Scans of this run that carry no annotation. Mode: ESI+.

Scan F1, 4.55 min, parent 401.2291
401.2289:999; 367.1048:558; 308.0925:446; 399.1318:420; 399.2169:372; 340.1191:279; 309.0905:230; 296.1271:218; 355.1452:205; 281.1100:163; 368.1051:160; 307.0865:156; 399.2464:152; 279.0905:148; 339.0690:127; 280.0948:122; 341.1230:122; 323.1128:120; 353.0905:120; 153.0767:118; 313.1107:112; 310.0909:103; 298.1039:101; 109.1025:95; 217.2196:93; 246.0364:93; 308.1368:93; 326.1152:93; 143.0875:91; 291.1195:91; 339.1095:91; 345.2539:91; 399.3108:91; 357.2157:89; 321.0952:87; 335.0782:87

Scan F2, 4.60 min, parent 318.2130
318.2140:999; 316.2241:687; 275.1945:404; 188.1223:387; 164.0652:323; 232.1402:312; 133.0621:306; 149.1355:306; 253.1616:300; 187.1517:283; 271.1961:283; 278.2389:283; 134.0638:277; 146.1031:271; 202.1646:271; 299.1909:271; 131.0779:260; 133.1000:260; 167.0897:260; 72.9042:254; 139.9269:254; 189.1227:248; 134.0961:242; 206.1217:242; 160.1123:237; 247.1429:237; 173.0986:231; 187.1217:231; 241.1844:231; 249.0741:231; 265.0757:231; 291.1978:231; 251.1641:225; 278.1161:225; 303.2375:225; 169.1003:219

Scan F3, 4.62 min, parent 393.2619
393.2622:999; 345.1680:279; 391.2053:262; 347.1534:213; 287.1555:149; 313.1750:136; 391.2680:107; 167.0381:103; 329.1487:99; 107.0046:89; 193.0849:89; 234.0268:89; 303.1158:85; 319.1546:85; 187.0671:81; 190.0597:81; 304.1284:81; 315.1874:81; 333.1758:81; 165.0914:80; 217.1168:80; 263.0885:80; 309.1681:80; 327.1725:80; 360.0876:80; 391.1715:80; 245.1256:76; 259.1049:76; 311.1274:76; 287.0957:74; 357.2032:74; 223.1317:72; 210.1239:70; 267.1370:70; 269.0988:70; 151.0298:68

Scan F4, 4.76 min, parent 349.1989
349.2002:999; 347.2145:287; 347.1583:186; 273.1826:135; 331.2390:129; 149.0309:121; 155.8099:115; 147.0838:111; 149.1038:111; 193.0846:111; 106.0741:109; 192.0517:109; 223.1528:107; 307.1276:107; 252.1017:103; 185.0502:101; 241.0761:99; 259.1019:99; 267.0885:93; 134.9802:89; 167.0820:89; 205.0201:89; 227.0587:89; 265.2214:89; 297.1888:89; 302.1605:89; 170.0900:87; 219.0716:87; 230.9801:87; 244.1638:87; 163.1614:85; 175.1471:85; 220.1098:85; 231.0769:85; 255.0865:85; 293.1607:85

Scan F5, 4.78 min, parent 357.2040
357.2039:999; 355.2254:906; 355.1867:166; 182.0920:147; 213.0888:141; 241.1632:130; 203.1464:117; 281.1928:117; 171.1152:106; 340.1988:101; 279.1924:97; 159.1149:94; 259.1336:87; 133.1098:85; 213.1672:85; 241.1213:83; 253.1788:83; 299.1975:83; 159.0808:80; 355.1311:80; 156.0968:79; 181.1277:77; 257.1493:77; 146.1031:76; 173.0541:75; 269.1531:75; 144.1107:73; 223.1081:73; 295.1645:72; 323.2080:72; 227.1468:70; 143.0823:69; 227.1935:69; 256.1459:69; 152.0639:68; 137.0996:66

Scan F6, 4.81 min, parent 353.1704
227.0946:999; 353.1701:949; 347.1553:925; 186.0611:862; 247.0678:737; 279.1725:700; 131.0300:675; 329.1487:662; 313.0722:650; 205.0885:612; 335.1618:612; 267.0980:600; 337.1441:600; 159.1166:587; 213.0162:587; 215.0661:587; 220.1246:587; 101.0593:575; 187.1096:575; 194.0843:575; 211.0629:575; 199.0792:562; 226.0999:550; 293.1369:550; 317.1368:550; 143.0838:537; 177.1255:537; 228.1846:537; 287.0967:537; 111.0822:525; 131.0528:525; 226.0760:525; 351.2561:525; 180.0753:512; 271.1797:512; 147.1176:500

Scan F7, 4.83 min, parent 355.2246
355.2245:999; 353.2097:87; 353.1708:54; 335.1594:40; 186.0621:40; 153.0562:24; 227.0602:22; 314.1646:22; 219.0610:21; 101.0693:19; 229.1656:18; 353.1167:18; 295.1267:18; 294.1667:17; 237.1612:17; 259.1392:16; 175.0324:16; 277.1904:16; 91.0576:16; 259.2011:16; 145.0607:15; 161.0933:15; 279.1951:15; 173.0566:15; 336.1619:15; 335.2390:15; 185.0984:14; 159.1089:14; 203.1107:14; 213.0247:14; 227.1814:14; 140.0822:13; 185.0556:13; 188.0648:13; 213.1595:13; 218.0534:13

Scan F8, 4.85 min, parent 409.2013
331.1853:999; 313.1776:255; 245.1116:209; 205.0820:181; 164.0795:164; 241.0451:141; 323.1602:141; 173.0936:135; 282.1205:134; 283.1092:134; 329.1424:120; 332.1878:120; 311.1275:116; 407.2756:113; 266.7664:100; 110.9899:91; 144.0581:88; 227.0134:88; 406.2654:88; 407.1800:88; 157.8111:84; 121.0330:79; 379.1895:79; 172.0836:76; 323.2246:74; 354.1863:74; 225.0235:72; 227.1844:72; 352.2375:72; 149.1256:70; 288.1894:70; 329.1773:70; 370.2039:70; 158.0012:69; 120.0868:67; 165.0889:67

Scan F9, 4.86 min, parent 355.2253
355.2244:999; 353.1680:69; 353.2035:36; 186.0639:31; 203.0656:27; 277.2269:27; 335.1545:27; 175.0336:26; 337.1985:25; 118.1166:24; 133.1031:23; 271.1657:22; 273.1987:22; 244.8015:21; 246.1236:20; 125.0939:19; 167.1821:19; 168.0737:19; 283.1268:19; 353.2579:19; 261.0596:18; 277.1854:18; 226.0593:18; 248.9450:18; 159.1164:18; 122.0929:17; 141.0260:17; 145.1038:17; 165.0888:17; 187.1215:17; 229.0782:17; 297.2228:17; 313.1422:17; 319.2328:17; 353.1224:17; 118.9748:17

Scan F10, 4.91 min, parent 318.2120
316.2273:999; 275.2005:486; 169.0183:306; 318.2146:306; 169.0998:275; 276.2027:251; 299.1970:235; 134.0937:211; 144.0797:211; 177.1679:207; 149.1381:191; 133.0998:187; 145.1003:187; 149.0965:187; 200.0352:187; 247.1241:187; 198.9585:179; 238.1401:179; 300.1882:179; 151.0691:175; 174.0294:171; 157.1119:167; 255.1764:167; 275.1632:167; 147.1418:163; 153.1260:163; 233.1502:163; 240.1287:163; 265.1112:163; 280.2143:163; 147.1152:159; 160.1223:151; 167.0665:151; 273.1894:151; 275.0840:151; 108.0883:143

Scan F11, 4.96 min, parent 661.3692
355.2235:999; 353.1700:356; 356.2278:151; 354.1744:134; 335.1558:106; 171.0878:57; 283.1666:53; 227.0614:52; 333.1233:50; 357.2050:50; 190.0046:49; 186.0393:48; 269.1116:48; 294.2208:46; 358.1955:45; 275.2088:44; 145.0989:44; 240.1124:44; 259.1078:44; 180.0161:43; 278.1419:43; 331.1763:43; 237.0781:42; 261.1783:42; 273.2313:42; 282.0658:42; 374.1851:42; 389.2158:42; 226.1293:41; 125.0953:40; 234.1422:40; 293.1506:40; 357.1683:40; 372.1858:40; 373.1117:40; 606.3645:40

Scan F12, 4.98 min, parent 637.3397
331.1877:999; 332.1896:298; 165.0520:227; 205.0859:115; 313.1739:95; 347.1555:84; 409.1941:77; 245.1122:66; 210.0545:64; 345.1049:61; 193.0870:58; 229.0060:56; 153.0489:53; 321.1486:51; 365.1643:48; 166.0667:47; 393.6510:47; 215.0365:44; 329.1380:44; 333.1828:44; 204.1104:43; 229.0900:43; 305.1460:43; 158.9732:42; 187.0261:42; 348.1551:42; 183.0329:41; 213.1207:41; 251.0910:41; 499.2549:41; 285.1531:40; 163.0467:39; 211.0566:38; 311.1342:38; 442.2036:38; 244.1385:37

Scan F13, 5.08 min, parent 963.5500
329.1417:999; 347.1532:872; 330.1446:269; 169.0180:228; 365.1653:228; 348.1580:212; 459.2068:189; 311.1321:168; 619.3259:150; 655.3458:123; 637.3300:97; 963.5419:96; 227.0683:94; 472.2184:91; 331.1589:80; 353.1661:77; 389.1711:76; 638.3405:76; 656.3436:74; 203.0274:67; 301.1927:63; 242.0785:62; 127.0061:61; 289.8139:60; 345.1489:59; 620.3336:59; 209.0459:58; 249.0856:58; 297.0655:57; 310.0826:57; 151.0741:56; 333.1277:56; 432.1633:56; 255.0589:54; 177.0223:53; 352.1483:53

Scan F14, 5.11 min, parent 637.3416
331.1881:999; 165.0512:275; 332.1919:129; 313.1791:79; 245.1134:74; 347.1540:66; 205.0833:61; 285.1443:44; 314.1811:39; 213.1270:33; 230.1259:32; 333.1944:31

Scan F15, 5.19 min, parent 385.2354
385.2352:999; 383.2203:301; 163.1132:79; 320.7038:78; 347.1473:71; 112.9973:69; 295.1408:61; 382.2675:61; 264.1984:60; 183.1465:58; 201.1290:58; 202.0870:58; 290.1461:58; 309.2141:58; 169.0146:56; 207.0744:56; 149.1039:55; 217.0146:55; 279.1694:55; 371.1087:55; 185.1017:53; 199.1440:52; 325.1961:52; 173.0149:51; 233.1542:51; 236.0869:51; 325.1566:51; 229.0846:50; 189.1201:48; 191.0656:48; 247.0993:48; 364.9044:48; 368.2392:48; 145.0969:47; 311.1205:47; 211.0572:46

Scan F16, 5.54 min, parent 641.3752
333.2032:999; 207.0991:387; 331.1905:380; 334.2066:299; 287.1616:279; 165.0527:180; 315.1956:165; 313.1780:146; 206.1301:117; 332.1860:103; 335.2150:89; 349.1657:87; 367.1759:84; 245.1108:75; 229.0726:74; 247.1238:69; 208.1019:66; 246.1565:66; 263.1724:66; 288.1612:65; 173.0931:64; 639.3487:62; 166.0568:61; 195.1085:59; 169.0970:55; 244.1417:53; 337.1707:52; 301.1400:51; 150.0676:50; 205.0796:50; 285.1093:50; 355.1927:49; 275.1630:48; 278.1687:48; 314.1865:48; 348.1552:48

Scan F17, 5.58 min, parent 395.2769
395.2769:999; 393.2618:185; 235.1301:174; 359.2195:147; 229.0784:134; 211.0599:123; 315.1934:122; 350.1677:113; 296.2905:96; 347.1852:92; 393.2304:84; 228.0704:81; 212.0731:77; 270.0697:77; 355.1980:72; 145.9660:71; 279.1259:71; 315.1462:71; 316.1964:71; 339.1607:71; 375.0989:71; 159.0211:69; 367.2079:69; 268.1564:68; 169.0118:66; 287.1701:66; 320.1940:65; 115.0673:62; 133.0999:62; 157.1069:62; 247.1616:62; 135.0380:60; 202.0585:60; 225.1634:60; 331.1570:60; 201.1684:59

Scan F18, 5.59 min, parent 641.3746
333.2039:999; 207.0997:208; 287.1620:188; 334.2070:165; 315.1935:163; 206.1280:70; 331.1901:60; 247.1288:50; 288.1661:50

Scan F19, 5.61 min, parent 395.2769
395.2782:999; 315.1925:297; 349.1768:245; 347.1801:198; 393.2220:186; 229.0703:136; 274.2131:116; 317.2056:111; 138.9327:95; 231.0436:95; 164.0141:93; 294.1668:93; 345.0062:93; 308.1123:89; 249.0834:88; 177.0381:86; 178.0431:86; 315.1673:82; 289.1804:80; 360.2250:80; 379.0641:80; 214.1097:79; 221.0527:79; 299.2199:77; 211.1003:75; 223.1348:75; 318.2027:75; 157.1019:73; 254.0933:73; 287.1296:73; 290.1763:73; 291.0992:73; 223.0584:71; 235.1260:71; 350.1713:71; 161.1313:70

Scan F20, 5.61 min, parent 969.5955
349.1682:999; 331.1589:902; 309.1347:354; 350.1728:323; 229.0768:257; 291.1279:252; 269.1086:236; 355.1852:235; 641.3699:216; 503.2734:211; 368.1756:200; 395.1750:191; 543.2963:190; 367.1786:183; 307.1217:166; 329.1438:166; 515.2618:153; 223.0626:133; 287.1109:133; 251.0973:132; 665.3963:132; 660.3853:130; 247.0809:127; 313.1330:127; 366.1693:127; 623.3623:127; 337.1729:124; 544.3005:124; 533.2733:121; 330.1479:119; 532.2599:119; 332.1590:113; 433.2329:111; 347.1562:110; 182.1161:105; 373.1701:103

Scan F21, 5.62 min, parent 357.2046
270.1598:999; 229.1194:671; 357.2038:497; 355.2237:290; 311.1621:236; 271.1627:113; 150.0651:93; 216.1125:82; 230.1238:81; 355.1831:79; 149.0554:68; 337.1791:66; 339.1907:65; 312.1653:63; 159.0771:62; 269.1490:57; 229.0824:48; 260.1409:45; 190.0937:44; 215.1020:44; 302.1502:44; 159.0344:41; 341.2053:40; 244.1047:39; 287.1615:38; 139.0360:37; 313.1685:37; 188.0811:35; 261.1112:35; 153.0493:35; 176.0799:32; 233.1085:31; 277.1476:31

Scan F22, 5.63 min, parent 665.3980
357.2052:999; 333.2030:284; 355.1855:275; 355.2145:160; 337.1754:128; 358.2072:116; 229.1154:109; 311.1649:96; 229.0811:86; 270.1587:69; 328.1652:69; 312.1687:68; 175.0759:66; 233.1109:64; 353.1737:61; 663.4263:61; 359.2114:60; 206.1415:58; 335.2112:55; 331.1904:54; 340.2052:54; 334.2059:51; 353.2112:50; 179.0431:50; 351.1925:49; 248.1419:46; 254.9093:45; 163.0712:44; 257.1002:44; 339.1937:44; 372.2110:44; 510.7321:42; 251.0956:41; 422.2122:41; 471.2648:41; 189.0910:40

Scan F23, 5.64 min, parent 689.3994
379.1848:999; 357.2058:620; 355.2202:547; 380.1856:259; 356.2303:236; 353.2086:192; 361.2344:158; 383.2196:156; 339.1689:146; 384.2198:127; 355.1803:121; 271.1554:113; 226.0968:111; 233.1164:110; 381.1940:110; 379.1416:104; 338.1277:100; 206.1273:98; 250.0832:98; 331.1592:98; 344.1453:98; 229.1717:96; 375.2044:96; 336.1324:94; 134.0061:92; 269.1611:92; 583.2903:92; 141.0734:90; 309.1823:90; 371.1289:90; 554.2811:90; 179.0351:88; 276.0321:88; 291.1368:88; 310.1384:86; 347.1907:86

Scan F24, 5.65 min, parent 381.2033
381.2055:999; 379.1843:170; 335.1882:160; 291.1389:137; 309.1481:135; 293.1437:107; 295.1900:105; 361.1754:102; 89.8990:92; 162.1410:89; 269.1155:89; 153.0990:87; 211.0715:87; 205.0886:82; 167.0974:80; 226.1448:79; 251.1114:77; 171.0205:74; 212.0964:74; 259.0956:74; 363.2485:74; 122.0754:72; 281.1938:72; 345.2430:72; 207.1488:70; 211.1207:68; 245.9117:68; 317.1493:68; 334.1542:68; 153.0029:67; 170.9789:67; 213.1353:67; 281.1313:67; 169.1102:65; 247.1085:65; 263.1059:65

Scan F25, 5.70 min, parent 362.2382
360.2267:999; 362.2399:715; 166.0697:208; 221.1235:198; 159.0862:190; 205.1282:187; 255.1220:180; 245.0825:176; 231.1523:173; 319.2044:173; 327.1833:173; 105.0698:169; 233.0839:165; 182.1160:162; 177.0035:158; 238.1030:158; 123.0823:154; 318.1456:154; 185.0879:151; 243.1911:151; 171.0307:147; 199.1464:147; 289.1124:147; 315.1985:147; 179.0812:144; 233.2601:144; 252.0414:144; 306.1971:144; 203.0152:140; 309.1086:140; 157.0618:137; 227.0553:137; 293.2130:137; 301.1818:137; 329.1447:137; 345.2018:137

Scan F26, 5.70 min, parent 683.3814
353.2063:999; 355.1550:283; 357.2079:199; 375.2111:173; 348.2259:164; 347.2141:160; 285.1142:149; 335.1040:129; 313.1176:125; 347.1454:125; 409.2427:125; 327.2301:120; 284.1223:118; 357.1730:118; 373.1703:118; 267.1825:116; 333.1576:116; 198.0273:112; 247.0612:110; 319.1243:107; 447.1817:107; 226.1505:105; 259.1337:105; 315.1220:103; 343.1673:103; 510.7318:103; 537.2635:103; 301.1093:101; 303.1206:101; 349.3038:101; 199.0088:99; 325.1345:99; 391.2446:99; 681.3920:99; 231.0697:96; 249.1648:96

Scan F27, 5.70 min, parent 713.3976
379.1851:999; 353.2057:284; 380.1869:226; 361.1904:195; 333.1458:192; 375.2102:147; 376.2481:134; 334.1489:132; 377.2140:129; 293.1400:127; 381.2071:123; 205.0883:114; 710.3696:114; 711.4482:112; 263.0668:109; 496.3556:100; 270.1119:96; 55.0494:94; 210.0489:94; 711.3877:90; 356.1779:89; 531.1224:89; 279.2188:87; 395.2404:87; 147.1295:83; 163.0748:83; 213.0392:83; 248.1412:83; 710.4230:83; 177.1150:81; 205.1168:81; 221.1548:81; 224.1317:81; 509.1991:81; 103.9832:80; 167.0586:80

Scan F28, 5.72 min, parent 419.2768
419.2736:999; 220.0983:228; 417.2097:205; 403.2412:199; 355.1650:197; 179.0657:144; 145.0990:137; 217.0903:115; 158.0786:111; 219.0995:105; 313.1105:103; 371.1786:103; 252.1109:100; 149.1328:98; 191.0707:98; 339.1946:96; 255.0934:94; 305.2505:94; 291.1668:90; 314.8879:88; 377.2447:88; 254.1248:86; 287.1698:86; 417.2592:82; 332.2318:80; 367.0168:80; 141.0732:78; 199.0705:78; 273.1757:78; 282.1630:78; 318.1491:78; 199.1323:76; 271.1629:76; 375.2551:76; 416.2743:76; 151.1031:74

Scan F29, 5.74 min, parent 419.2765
419.2773:999; 417.2581:203; 355.1571:132; 403.2414:102; 261.1819:83; 274.1767:83; 152.0981:80; 309.2206:80; 154.1027:73; 195.1169:71; 339.2048:71; 345.2130:71; 373.1930:71; 261.1107:70; 261.1561:70; 322.0587:70; 174.1028:68; 179.0640:65; 260.1279:65; 417.2227:65; 349.1797:64; 379.1880:64; 321.1459:62; 383.2215:62; 175.0758:61; 219.0950:61; 403.1902:61; 121.0680:59; 206.1329:59; 229.1114:59; 291.1330:59; 341.2029:59; 342.2205:59; 399.1215:59; 196.0550:58; 199.0931:58

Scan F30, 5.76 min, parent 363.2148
363.2151:999; 361.2354:256; 360.2216:22; 361.1943:18; 333.2126:15; 176.9799:13; 328.1385:13; 347.1552:11; 345.2335:11; 292.9735:11; 183.1168:10; 320.1016:10; 320.8570:10; 117.0830:9; 343.2232:9; 360.0164:9; 204.1519:9; 260.0159:9; 275.2162:9; 323.1964:9; 221.1091:9; 237.1370:9; 207.0996:9; 283.1674:9; 317.2132:9; 361.0178:9; 235.1337:9; 299.2030:9; 301.1858:9; 334.2125:9; 116.0601:8; 186.0154:8; 251.0853:8; 264.0301:8; 275.1115:8; 301.2221:8

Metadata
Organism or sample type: Cyanobacteria
MS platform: maXis
Preparation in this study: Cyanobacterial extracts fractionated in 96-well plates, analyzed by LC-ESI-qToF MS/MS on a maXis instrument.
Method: LC-ESI-qToF MS/MS, maXis
Dataset: Cyanobacteria
